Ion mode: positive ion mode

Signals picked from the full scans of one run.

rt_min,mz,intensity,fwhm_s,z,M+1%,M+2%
12.20,243.896,1.3e1,5,-,-,-
12.20,441.366,8.1e0,5,-,-,-
12.20,101.015,6.1e0,5,-,-,-
12.20,100.963,4.1e0,7,-,-,-
12.20,597.303,4.1e0,6,-,-,-
12.20,262.162,3.0e0,3,-,-,-
12.21,159.971,1.1e1,4,-,-,-
12.23,313.899,1.0e1,3,-,-,-
12.24,137.972,9.0e0,6,-,-,-
12.24,160.982,4.1e0,6,-,-,-
12.24,277.191,9.1e0,3,-,-,-
12.25,184.989,3.7e1,10,-,-,-
12.25,143.959,2.5e1,5,-,-,-
12.25,171.987,7.1e0,5,-,-,-
12.26,144.989,1.3e1,8,-,-,-
12.26,102.129,9.1e0,3,-,-,-
12.27,113.017,1.9e1,6,-,-,-
12.27,145.967,1.3e1,6,-,-,-
12.27,169.984,8.8e0,5,-,-,-
12.27,112.949,7.2e0,4,-,-,-
12.27,142.992,6.7e0,3,-,-,-
12.28,454.304,2.4e1,4,-,-,-
12.28,101.505,8.1e0,4,-,-,-
12.28,110.519,5.1e0,4,-,-,-
12.28,149.027,5.1e0,6,-,-,-
12.29,240.106,2.0e0,4,-,-,-
12.30,112.521,2.5e1,5,-,-,-
12.30,143.964,3.0e1,6,-,-,-
12.30,101.015,6.3e0,5,-,-,-
12.30,110.963,5.1e0,3,-,-,-
12.31,101.072,1.2e1,5,-,-,-
12.32,523.393,1.3e1,4,-,-,-
12.33,128.957,2.3e1,7,-,-,-
12.33,480.322,1.0e1,7,-,-,-
12.34,579.300,1.4e1,4,-,-,-
12.34,473.171,2.0e0,5,-,-,-
12.35,165.992,1.4e1,10,-,-,-
12.35,140.960,1.3e1,7,-,-,-
12.35,101.015,6.3e0,5,-,-,-
12.35,102.032,6.1e0,5,-,-,-
